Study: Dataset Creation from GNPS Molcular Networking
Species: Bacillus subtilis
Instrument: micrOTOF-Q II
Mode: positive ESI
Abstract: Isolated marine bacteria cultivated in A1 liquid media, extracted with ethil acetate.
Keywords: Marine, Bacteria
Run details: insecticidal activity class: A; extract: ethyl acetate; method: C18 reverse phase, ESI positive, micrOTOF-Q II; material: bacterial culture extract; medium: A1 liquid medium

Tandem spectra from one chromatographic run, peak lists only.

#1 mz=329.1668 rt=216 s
97.0501(3), 106.0492(5), 107.0899(4), 109.0678(9), 110.0121(4)
111.0548(4), 112.0148(8), 122.0440(4), 123.0767(4), 124.0781(5)
126.0344(5), 127.0477(4), 144.0466(13), 148.0344(3), 190.0092(2)
250.9221(4), 256.0808(4), 268.1041(5), 281.1159(5), 283.1555(4)
284.0977(3), 299.1011(3), 311.1231(2), 311.2142(4), 312.0767(4)
327.1546(6), 327.2809(4), 329.1688(100)

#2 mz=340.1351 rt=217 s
94.0626(56), 96.0762(52), 112.0307(62), 113.0246(85), 119.0447(48)
121.0464(58), 128.0292(36), 145.0480(52), 157.0724(61), 229.1542(45)
268.1126(38), 275.0230(56), 278.1084(45), 279.0871(46), 281.1386(67)
290.0769(44), 292.1081(54), 296.0581(38), 297.0668(58), 308.1555(38)
319.0328(56), 321.1276(43), 322.0611(46), 322.1450(100), 323.2060(46)
324.0724(51), 326.2850(38), 338.1513(43)

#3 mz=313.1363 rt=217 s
98.0589(7), 104.0588(8), 107.0452(10), 109.0720(9), 111.0404(9)
113.0306(72), 114.0314(13), 115.0546(9), 118.0765(7), 124.0860(8)
126.0346(14), 135.0409(9), 136.0705(9), 137.0711(12), 144.0565(12)
158.0963(10), 162.0634(9), 248.1433(8), 263.0309(8), 270.0288(12)
277.0690(7), 288.1434(10), 293.1464(19), 294.1022(15), 295.1654(8)
297.1248(9), 311.1545(26), 313.1336(100)

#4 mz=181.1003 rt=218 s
89.0505(14), 94.0517(15), 96.0835(11), 96.9621(18), 98.0575(15)
105.0427(47), 107.0711(16), 108.0470(17), 109.0005(14), 109.0731(15)
110.0542(48), 111.0678(16), 122.0577(12), 123.0636(38), 125.0692(100)
126.0568(21), 131.0635(11), 133.0763(16), 137.1151(11), 165.0528(15)

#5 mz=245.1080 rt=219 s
93.0485(1), 96.0405(1), 98.0576(10), 103.0520(2), 104.0474(1)
108.0497(2), 109.0711(1), 111.0555(2), 114.0549(2), 116.0546(1)
117.0599(1), 122.0856(1), 123.0792(1), 125.0694(100), 126.0714(8)
127.0488(1), 130.0751(1), 136.0667(1), 153.0931(4), 181.0991(30)
182.1029(4), 183.1028(1)

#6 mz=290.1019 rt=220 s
95.0562(11), 98.0618(21), 100.0714(9), 101.0567(9), 103.0672(11)
105.0650(10), 110.0742(15), 111.0565(13), 113.9613(12), 115.0198(7)
115.9612(10), 123.0375(10), 124.0715(9), 125.0395(9), 126.0427(16)
128.0381(13), 130.0620(100), 131.0611(15), 146.0932(6), 154.0924(12)
158.0555(15), 159.0678(9), 164.1049(8), 259.0913(11), 271.7602(8)
273.1430(9), 274.1193(12), 288.1179(15)

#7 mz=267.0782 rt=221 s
94.0622(10), 96.0779(9), 103.0480(11), 106.0385(9), 107.0407(17)
108.0530(29), 109.0519(26), 113.0301(21), 115.0546(9), 117.0344(8)
119.0576(9), 120.0473(11), 121.0642(9), 123.0726(12), 124.0331(12)
126.0764(11), 132.0730(10), 133.0495(100), 134.0494(28), 135.8577(13)
136.0593(9), 137.0436(8), 150.0840(24), 151.0763(14), 166.0807(13)
201.0855(10), 265.1189(13), 267.0790(99)

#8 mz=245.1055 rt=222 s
97.0714(3), 98.0566(14), 99.0576(2), 108.0724(2), 109.0581(1)
110.0915(1), 114.0523(2), 122.0586(1), 125.0699(100), 126.0718(6)
130.0614(4), 153.1033(3), 181.0990(39), 182.1023(7)

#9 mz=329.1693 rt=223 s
95.0518(2), 97.0771(3), 103.0497(3), 107.0767(2), 108.0516(3)
109.0740(23), 112.0185(2), 112.0662(2), 120.0862(2), 121.0477(4)
123.0880(4), 124.0722(2), 135.0539(4), 142.9941(3), 144.0469(2)
155.1227(2), 158.0526(3), 180.0784(3), 268.0790(2), 272.1153(2)
293.1107(2), 297.0966(2), 300.0908(2), 311.1447(4), 318.0428(2)
320.0279(2), 327.1515(3), 329.1728(100)

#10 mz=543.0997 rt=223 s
125.0733(6), 156.0752(4), 253.0161(7), 267.0713(14), 269.1238(4)
281.1151(8), 283.1498(4), 287.0876(4), 292.0659(4), 296.1191(27)
297.1334(34), 298.1096(26), 299.0208(9), 299.1409(22), 300.1015(9)
301.0770(15), 301.2529(5), 302.1223(12), 317.0227(26), 319.0322(5)
331.0069(4), 340.0527(8), 436.9561(4), 479.1083(17), 495.0970(5)
525.1008(5), 541.0988(7), 543.1009(100)

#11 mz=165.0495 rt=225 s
97.0063(13), 103.0516(100), 104.0490(23), 105.0668(67), 106.0729(23)
107.0635(17), 117.0493(8), 118.0660(9), 120.0756(39), 121.9983(9)
123.0897(2), 125.1135(13), 165.0475(13)

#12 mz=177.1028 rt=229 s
89.0408(10), 91.0418(7), 93.0518(16), 94.0577(16), 95.0597(9)
100.0721(100), 101.0763(25), 102.0475(7), 103.0506(24), 104.0435(16)
104.0961(10), 105.0716(26), 108.0557(9), 109.0715(8), 110.0487(12)
116.0550(14), 117.0716(6), 120.0795(11), 121.0718(39), 122.0776(12)
130.0657(32), 131.9367(5), 133.0572(18), 134.0756(14), 135.0556(10)
146.0696(7), 175.1623(8), 177.1014(22)
